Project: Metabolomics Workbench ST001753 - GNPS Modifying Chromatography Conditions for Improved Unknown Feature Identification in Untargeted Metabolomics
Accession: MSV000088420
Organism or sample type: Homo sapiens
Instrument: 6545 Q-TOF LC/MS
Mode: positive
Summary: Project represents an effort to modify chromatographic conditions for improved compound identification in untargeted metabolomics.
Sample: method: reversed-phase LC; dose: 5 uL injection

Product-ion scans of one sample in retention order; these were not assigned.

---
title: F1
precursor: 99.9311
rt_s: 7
MZ: [44.0496,55.0546,55.9345,58.0290,71.9295,72.0809,72.9373,81.9369]
i: [5,3,22,6,100,4,25,3]

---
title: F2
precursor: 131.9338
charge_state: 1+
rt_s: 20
MZ: [42.0344,46.9875,55.9348,56.9418,58.9335,62.9289,62.9821,67.9351,88.0146,90.9028,90.9768,100.9317]
i: [18,15,27,4,3,5,18,100,9,35,13,7]

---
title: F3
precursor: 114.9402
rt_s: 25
MZ: [53.9396,56.0018,57.9341,59.9291,69.9341,70.9419,71.9278,72.9374,73.9302,86.9362,97.9414,100.9535]
i: [7,2,4,5,100,23,3,39,36,6,5,5]

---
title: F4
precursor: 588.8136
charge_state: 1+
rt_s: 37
MZ: [108.9479,164.9195,232.8900,232.9073,248.8832,300.8933,316.8683,336.9060,344.8797,368.8809,384.7879,384.8560,384.9486,384.9957,389.0298,436.8706,452.7484,452.7991,452.8425,452.9417,474.8361,520.7460,520.8226,520.9330,521.7733]
i: [3,10,3,7,32,13,100,3,3,6,4,44,10,8,2,3,3,3,19,5,8,6,5,3,3]

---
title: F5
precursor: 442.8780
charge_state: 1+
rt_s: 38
MZ: [80.9477,82.9458,96.9204,106.9528,112.8964,114.8921,138.9048,191.0767,198.8609,200.8519,202.8820,208.8862,208.9329,222.8625,238.8527,254.8196,254.9035,256.9119,257.7389,258.8172,266.8511,307.2372,316.7904,316.8667,324.8062,326.8262,328.8284,338.7886]
i: [100,20,9,15,66,9,8,22,21,5,5,9,9,6,3,14,3,4,4,27,7,3,12,19,9,2,4,2]

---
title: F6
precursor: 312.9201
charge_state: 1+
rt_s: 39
MZ: [80.9478,112.8967,112.9397,114.8914,138.9055,177.0574,186.9119,196.8759,244.8644]
i: [100,67,3,25,33,35,28,4,16]

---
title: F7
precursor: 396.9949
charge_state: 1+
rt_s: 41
MZ: [96.9220,106.9503,112.8931,134.0179,135.0209,149.9939,151.9527,160.0426,164.0303,180.8994,191.0406,207.0144,214.0573,215.0512,215.9656,218.9185,219.0865,220.9370,229.9731,230.0305,230.8712,244.8686,270.8619,271.9659,278.9857,350.9959,394.4218,397.0008]
i: [34,24,15,27,6,15,6,15,14,15,20,12,7,8,16,5,5,9,5,9,14,6,15,14,6,8,5,100]

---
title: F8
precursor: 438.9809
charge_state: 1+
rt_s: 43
MZ: [80.9483,159.0103,191.0375,198.8613,207.0150,222.9928,282.8438,284.8970,315.0218,346.9832,359.0191,359.8311,381.0238,382.0251,382.0554,403.0101,404.0116]
i: [3,2,12,2,24,4,3,4,2,2,2,4,12,3,13,100,3]

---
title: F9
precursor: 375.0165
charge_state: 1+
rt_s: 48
MZ: [116.0708,153.1013,159.0715,185.0953,200.0898,217.1102,272.9857,285.0212,357.2067,375.0201]
i: [100,39,29,5,26,7,18,30,2,44]

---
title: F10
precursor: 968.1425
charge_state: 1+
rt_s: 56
MZ: [293.0933,294.1038,331.0533,675.0688,675.1196,676.0492,677.0518,968.1292]
i: [4,2,30,3,4,100,13,2]

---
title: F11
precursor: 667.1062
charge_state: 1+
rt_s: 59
MZ: [257.8805,282.0508,294.0983,315.0799,316.0838,331.0523,345.9812,353.0316,374.9485,375.0143,376.0210,377.3390,429.0767,550.9923,647.0776,648.0963,667.0970]
i: [2,2,5,29,6,23,3,3,6,100,7,4,2,7,6,3,83]

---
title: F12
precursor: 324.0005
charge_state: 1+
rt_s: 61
MZ: [64.0155,72.0811,112.0511,122.0718,132.0970,150.9287,152.9464,164.9489,164.9820,165.0557,165.9524,180.9782,181.9530,192.9775,201.0333,206.0041,206.9556,207.9886,208.9351,211.0557,220.9976,222.9511,234.9193,250.9843,264.9887,265.9937,269.0439,279.0082]
i: [14,15,31,3,6,6,3,14,13,4,7,18,8,62,5,4,5,33,3,3,100,10,4,7,39,4,12,12]

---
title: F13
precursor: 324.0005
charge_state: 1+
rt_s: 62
MZ: [95.0245,112.0274,112.0494,132.0993,135.9682,149.0598,152.9463,164.9474,164.9816,165.9507,178.9630,180.9776,191.9730,192.9819,193.9888,195.9650,205.1736,207.9908,220.9972,222.0124,222.9534,236.0203,238.0015,238.9551,251.9773,264.9878,265.9891,280.0093]
i: [6,6,26,5,5,9,21,15,6,7,7,9,4,21,7,10,7,24,100,6,14,4,20,6,6,77,5,5]

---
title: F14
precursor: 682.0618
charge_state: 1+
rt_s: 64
MZ: [157.0815,215.0172,273.9649,299.9943,315.0772,316.0821,347.0089,389.9667,390.9996,489.9628,490.0024,490.9362,564.8484,682.0625]
i: [2,7,3,4,100,14,4,8,2,6,4,3,2,13]

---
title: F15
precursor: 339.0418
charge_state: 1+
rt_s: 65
MZ: [97.0262,101.0786,110.0362,111.1151,128.9448,129.9766,159.0755,191.0445,193.9040,203.0089,203.0746,204.0216,205.9857,206.0244,208.0408,210.0161,212.0625,219.1723,223.1050,225.0692,253.0326,279.8024,280.9586,281.0328,293.0270,311.0441,320.8094,339.0422]
i: [11,15,22,8,19,4,32,8,4,5,15,3,10,18,9,6,19,13,2,13,14,19,10,100,31,23,14,81]

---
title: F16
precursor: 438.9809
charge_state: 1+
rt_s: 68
MZ: [130.9782,131.0291,140.9609,147.0558,156.9842,158.9736,160.0559,184.9475,199.0078,217.0134,218.9868,228.9749,229.9772,232.2604,245.9241,262.8658,290.9589,292.1096,302.8538,304.9917,306.8152,334.9834,348.9927,401.0309,403.0027,422.0068]
i: [56,2,29,15,36,89,53,35,48,31,57,23,16,10,43,13,7,45,100,12,34,50,33,12,68,18]

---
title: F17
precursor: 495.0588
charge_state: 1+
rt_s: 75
MZ: [102.0512,137.0451,150.0582,158.0109,242.9921,258.0261,263.8877,277.0113,299.0121,302.0202,303.0160,317.0581,318.9886,319.2135,326.9207,328.9617,330.9441,346.0081,347.0084,361.0123,361.9535,362.0075,365.9712,368.9592,375.0134,390.9591,407.9943,434.7249]
i: [5,25,6,6,23,41,6,10,4,56,3,22,7,4,3,5,5,100,7,7,9,5,15,10,5,10,10,15]

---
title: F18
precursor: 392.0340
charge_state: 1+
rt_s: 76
MZ: [98.0837,124.9379,136.0610,142.9476,170.9789,177.0846,180.0213,181.0117,199.9594,224.9953,248.8766,256.9767,257.2749,263.8996,270.9984,272.9008,275.9637,284.0408,285.9845,286.0332,291.0670,303.9519,305.9076,315.1341,332.0192,355.9294,374.0255,392.0337]
i: [7,100,19,10,11,7,8,38,23,7,6,40,7,13,16,3,20,7,17,7,29,16,24,22,10,26,42,41]

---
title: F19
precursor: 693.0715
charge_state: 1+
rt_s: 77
MZ: [137.0438,215.0148,233.0625,263.9499,293.0973,346.0078,347.0145,348.0696,349.0404,349.0608,356.9536,414.9856,436.9555,442.0333,482.0516,501.0473,525.0453,525.9611,556.8878,558.0145,564.9683,564.9983,587.0240,594.9884,612.9345,631.0608,632.0299,649.0337]
i: [47,8,7,5,48,53,12,100,37,20,12,10,11,11,17,4,17,27,13,14,16,11,6,4,17,12,4,5]

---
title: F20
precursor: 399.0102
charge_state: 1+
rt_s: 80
MZ: [81.9600,84.9599,96.9954,98.9750,124.9910,125.9931,126.9679,140.9865,151.9728,163.0618,168.9790,177.9917,186.9899,206.9829,207.9772,230.9770,250.0142,251.0080,265.0222,267.0025,276.0217,277.8026,293.0179,316.0247,318.9988,361.0233,363.9862,381.0270]
i: [6,15,10,4,20,4,4,17,4,4,13,4,21,100,7,7,10,6,13,13,7,6,34,11,5,17,5,55]

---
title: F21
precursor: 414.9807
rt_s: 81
MZ: [99.9471,152.9874,210.9801,222.9544,237.9910,238.9846,239.9867,240.9615,266.9812,280.9960,282.9756,290.9774,291.9614,308.9924,310.0001,310.9702,331.9953,334.9680,335.9748,336.6565,352.9807,353.0091,361.0184,375.0165,387.9653,396.9959]
i: [5,20,18,100,3,51,9,20,15,14,29,6,13,28,6,15,4,13,14,3,3,4,2,4,8,5]

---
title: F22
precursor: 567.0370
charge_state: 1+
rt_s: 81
MZ: [98.9763,108.9707,168.9832,169.0340,186.9873,206.9807,207.0199,251.0064,265.0196,266.0328,267.0001,293.0216,294.9936,318.9915,334.4028,337.0095,353.8974,355.9978,362.9836,375.0095,381.0004,392.9845,398.9521,399.0087,399.2648,400.0184,437.9970,548.9713]
i: [7,11,21,23,6,33,2,18,14,8,17,33,4,12,24,10,5,7,12,17,55,7,2,100,2,23,2,2]

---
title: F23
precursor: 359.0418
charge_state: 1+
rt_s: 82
MZ: [45.0340,101.0708,126.0286,173.9797,177.0876,191.0158,192.0152,207.0993,218.0147,221.0014,227.1098,233.0493,234.0096,235.0117,246.8662,255.9937,267.0061,273.0206,288.0262,289.0175,295.0438,296.0326,313.9802,314.0499,316.0251,317.0297,323.0414,342.0057]
i: [3,5,8,6,32,100,4,20,10,3,3,4,34,6,4,5,3,10,4,16,5,9,4,12,60,5,7,18]

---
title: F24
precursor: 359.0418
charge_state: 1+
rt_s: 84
MZ: [70.0277,84.0458,129.1034,167.9960,169.0343,175.0181,177.0880,191.0184,192.0049,207.0983,218.0137,227.0264,230.9764,231.0192,234.0129,239.0305,253.0130,267.0042,269.0492,277.0350,295.0405,296.0369,298.0220,298.9989,316.0269,317.0265,342.0019,342.0197]
i: [13,14,29,12,12,12,62,35,9,22,20,8,10,20,39,10,12,35,18,22,9,28,9,13,100,19,40,24]

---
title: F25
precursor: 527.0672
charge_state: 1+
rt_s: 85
MZ: [155.0931,158.0893,167.0904,256.1426,265.9706,266.9963,269.0594,294.9923,298.0165,315.9924,316.0222,343.0161,347.8919,357.9978,358.9942,359.0296,359.7680,360.0251,380.9972,399.2508,399.7831,420.9490,436.8695,454.9605,482.9673,482.9973,484.2907,510.2147]
i: [63,7,10,12,29,31,40,31,17,8,15,7,6,22,84,100,6,87,82,13,6,38,8,16,20,8,17,11]

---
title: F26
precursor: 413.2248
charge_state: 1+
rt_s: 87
MZ: [97.0616,138.0521,155.0915,160.0303,166.0585,175.1167,194.8873,232.9363,238.9961,239.1128,253.9857,255.0497,256.1368,263.9610,277.0067,278.9738,280.1343,280.9853,299.9559,307.0912,336.0244,352.2690,367.7867,377.1964,384.9518,386.0708,396.1923,413.2246]
i: [25,29,45,28,50,13,16,17,34,33,26,48,53,73,31,15,23,29,40,52,27,41,15,30,21,37,19,100]

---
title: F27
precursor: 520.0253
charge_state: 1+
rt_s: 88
MZ: [137.0428,175.1084,206.9789,261.9410,278.9798,281.0505,282.0529,302.0209,304.0297,310.0439,327.9606,339.9687,341.0110,344.1400,346.9819,347.9411,352.0020,364.0185,383.9767,390.9812,391.9462,391.9910,398.9437,403.9835,432.0146,475.9913,476.9574,476.9965]
i: [60,82,38,11,39,63,52,29,46,17,16,100,27,29,23,14,13,43,34,69,12,19,18,20,14,16,22,34]

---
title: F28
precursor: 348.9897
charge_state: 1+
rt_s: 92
MZ: [40.0646,84.0451,130.0463,137.0439,173.9394,186.9993,191.9499,192.9537,200.0093,203.9997,215.0302,217.0490,219.9447,221.0006,251.0970,259.0219,261.0361,265.0130,267.0049,295.9578,305.0243,313.0070]
i: [7,39,5,11,15,5,47,5,6,5,8,3,100,15,7,6,8,2,17,8,8,15]

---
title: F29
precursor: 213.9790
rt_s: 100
MZ: [51.9412,55.0163,56.9415,57.0322,72.9373,77.0376,82.9566,85.9439,95.0490,102.9469,112.9919,113.9391,113.9632,121.9876,126.9496,139.9546,140.1672,144.9569,152.0025,154.0865,167.8838,168.1033]
i: [10,5,11,2,83,14,6,11,9,12,5,4,100,9,3,6,2,8,6,7,5,4]

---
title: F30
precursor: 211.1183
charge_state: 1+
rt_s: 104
MZ: [59.0564,67.0495,71.0456,72.9309,81.0383,84.9540,90.8949,90.9243,108.0765,109.0724,110.0626,120.9686,124.1039,124.1378,131.9486,133.0545,138.9551,139.0886,141.9459,150.9781,151.8515,164.9913,165.1072,174.9509,178.9669,192.9689,203.0479]
i: [25,54,11,16,31,17,69,6,38,31,28,17,81,8,24,32,58,24,4,100,57,33,4,11,49,46,9]

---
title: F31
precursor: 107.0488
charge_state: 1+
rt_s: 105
MZ: [51.0186,55.0134,77.0335,79.0490,81.0281]
i: [9,10,100,13,6]

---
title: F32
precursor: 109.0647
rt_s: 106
MZ: [41.0299,43.0085,55.0075,65.0277,66.0348,69.0225,77.0278,79.0425,80.0381,81.0582,91.0425,93.0205,94.0293,107.0365]
i: [8,7,3,35,4,4,9,23,6,10,32,6,100,17]

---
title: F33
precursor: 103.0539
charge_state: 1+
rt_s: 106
MZ: [51.0132,77.0271]
i: [16,100]

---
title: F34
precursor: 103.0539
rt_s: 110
MZ: [46.9823,51.0182,57.0488,57.9293,58.0605,59.0634,72.9311,77.0335,86.0906,86.1183]
i: [2,12,3,6,6,3,3,100,5,2]

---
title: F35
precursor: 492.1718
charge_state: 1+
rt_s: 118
MZ: [176.0282,176.0655,225.9819,226.0434,243.9482,255.9658,316.8332,343.9677,344.0103,361.0086,361.0475,385.8928,386.0439,395.4041,424.0099,430.8406,433.1416,441.1351,447.1123]
i: [72,98,5,12,12,4,11,23,8,44,100,11,8,29,14,8,3,25,8]

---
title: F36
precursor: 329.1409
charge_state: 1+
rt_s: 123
MZ: [56.0488,69.0685,86.0980,98.9831,129.0988,176.0649,180.9752,201.0689,209.1252,216.0538,217.0666,232.8659,264.9389,310.9746,329.1370]
i: [5,6,12,11,2,100,3,4,6,6,11,2,5,5,6]

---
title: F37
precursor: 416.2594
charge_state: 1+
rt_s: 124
MZ: [83.0595,112.9190,142.9981,175.0651,176.0299,190.0817,213.0459,234.9847,242.9791,267.1607,283.9877,284.0943,284.9694,284.9978,285.1127,285.1638,286.1649,287.3506,287.9654,301.1462,314.2188,326.9918,328.2049,329.9922,351.0913,351.9772,371.1561,386.0690]
i: [14,5,10,5,8,8,4,13,15,12,3,9,13,14,13,100,11,3,10,13,4,14,10,8,13,7,7,5]

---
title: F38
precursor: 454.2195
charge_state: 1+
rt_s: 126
MZ: [176.0650,176.1138,199.0217,210.0415,320.9692,323.1248,324.1218,358.8199,377.0074,397.0599,409.4372,413.8430,423.1211,435.1701]
i: [52,2,6,4,16,100,34,9,5,5,23,18,5,5]

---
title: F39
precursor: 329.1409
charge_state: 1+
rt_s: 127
MZ: [88.0389,98.9845,113.0176,143.0271,156.9743,164.8719,165.8717,171.9073,172.0173,176.0658,180.9659,181.9628,197.1050,197.8907,212.9097,216.0413,216.1329,220.9346,225.0270,226.9814,231.0371,233.0587,237.0463,237.1097,239.7836,265.0376,301.0756,313.0071]
i: [15,100,3,4,18,16,26,6,47,36,8,5,10,22,13,11,10,10,9,7,9,12,9,29,2,24,6,10]

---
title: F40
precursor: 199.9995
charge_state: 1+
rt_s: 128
MZ: [40.9693,44.0498,51.9384,67.9347,67.9802,68.9813,69.0337,72.9368,97.9688,103.0334,112.1121,113.9392,113.9621,130.1558,140.9569,141.0014,142.9397,144.1351,154.8051,171.8492,174.0534,181.9205,183.0391]
i: [36,2,30,26,6,13,7,100,25,15,14,34,51,24,50,34,2,33,6,37,16,12,21]

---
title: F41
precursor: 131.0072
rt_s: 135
MZ: [41.0384,46.9880,54.9464,55.9343,56.9429,57.9355,58.9611,61.9282,62.9820,66.9510,68.9442,71.9269,72.9378,73.0014,74.9357,75.0036,75.0194,85.0471,86.9799,87.0117,88.9947,89.1086,89.9077,90.9013,98.9623,100.9993,112.9808,112.9954]
i: [11,56,20,5,79,52,22,28,100,19,6,9,65,16,29,8,22,25,12,29,19,7,17,17,7,13,14,7]

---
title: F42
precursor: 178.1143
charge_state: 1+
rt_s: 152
MZ: [56.9642,58.0658,78.9850,80.0479,81.0535,91.0554,98.0602,98.9525,119.0495,128.9088,136.9198,159.9644,163.1134,178.1179]
i: [14,41,20,9,21,29,16,11,100,16,8,8,3,17]

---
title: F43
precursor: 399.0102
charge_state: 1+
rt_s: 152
MZ: [45.0336,64.0143,154.0620,162.0540,189.0260,193.9722,220.9495,237.9596,238.9013,238.9554,254.9257,259.0146,267.9868,269.9307,270.7632,270.9324,280.8191,284.8932,307.0359,310.9976,315.9384,341.9503,382.1161]
i: [3,4,4,5,3,5,13,51,4,3,5,3,4,100,2,5,8,40,3,3,6,16,4]

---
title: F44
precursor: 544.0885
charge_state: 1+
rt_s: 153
MZ: [76.0225,125.0696,153.1285,162.0622,254.9433,268.9207,322.0020,325.9813,326.9765,336.7776,341.0510,351.9941,361.0557,382.9624,383.0007,383.0356,384.0396,407.1767,407.3174,440.9588,441.0372,466.1208,492.1665,498.0006]
i: [16,13,46,10,10,52,4,87,13,9,4,7,6,8,21,100,46,6,3,30,3,6,17,10]

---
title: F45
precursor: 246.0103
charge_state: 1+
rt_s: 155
MZ: [84.0791,98.9556,111.0726,112.9734,122.0266,128.8711,131.0457,142.9483,154.0179,155.9058,156.0151,165.9742,167.0918,172.0847,172.8605,189.8618,200.9863]
i: [100,44,55,18,54,32,55,42,63,30,22,15,5,49,15,10,40]

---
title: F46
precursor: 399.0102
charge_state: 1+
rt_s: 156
MZ: [116.0699,136.8771,136.9222,171.0806,208.9996,209.0447,209.2399,234.9739,240.8998,240.9332,242.8737,246.8560,254.9068,263.9726,269.9614,288.0542,293.0247,341.9483,371.3168,390.1201]
i: [24,100,5,14,54,4,9,30,31,25,44,51,23,8,6,63,29,31,20,34]

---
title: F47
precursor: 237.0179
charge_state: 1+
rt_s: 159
MZ: [56.9426,56.9642,84.9600,84.9915,99.0421,112.9419,116.9692,116.9916,148.0066,150.0572,150.0783,158.8652,158.9125,190.9659,191.0136,192.9362,192.9799,194.9869]
i: [40,80,91,3,20,34,46,10,87,9,3,72,3,15,100,41,25,11]

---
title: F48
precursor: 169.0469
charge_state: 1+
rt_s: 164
MZ: [43.0295,44.0499,56.9420,68.9616,71.0057,78.9848,84.0830,86.9378,94.0533,97.0179,97.0487,98.0583,106.9506,109.0241,113.0526,122.9476,123.0549,123.0964,124.0162,124.9628,135.0528,140.9598,141.0389,141.0673,141.0909,152.0069,152.1014,152.1391]
i: [79,23,10,10,83,62,8,14,38,30,33,17,20,39,16,100,18,28,65,17,48,38,42,52,7,64,61,3]

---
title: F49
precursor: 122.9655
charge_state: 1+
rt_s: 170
MZ: [42.0330,55.0557,55.9353,57.9360,60.9859,62.9820,81.9371,94.0628,95.0141,95.0410,95.0617,95.9506,96.0540,104.9579]
i: [3,9,5,2,14,12,100,5,4,5,4,6,3,19]

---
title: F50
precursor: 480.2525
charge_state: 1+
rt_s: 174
MZ: [191.0815,191.1237,234.9405,237.9548,238.0258,291.8965,304.9984,325.1790,335.9361,339.9630,347.9489,381.1916,391.0216,399.9344,423.1453,423.1680,424.4773,426.4536,438.2229,441.9669,469.2936,480.2523]
i: [44,3,21,31,2,15,6,15,17,12,25,16,23,13,7,2,54,5,21,36,9,100]

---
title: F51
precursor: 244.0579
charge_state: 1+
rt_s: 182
MZ: [60.0810,70.0668,84.9339,121.9839,123.8915,127.9520,142.0269,155.9608,165.8621,165.9100,165.9324,172.0593,174.0948,201.1011,203.8730,209.0998,220.9520,221.0128]
i: [5,45,21,16,63,54,26,5,85,8,2,14,37,2,20,28,100,4]
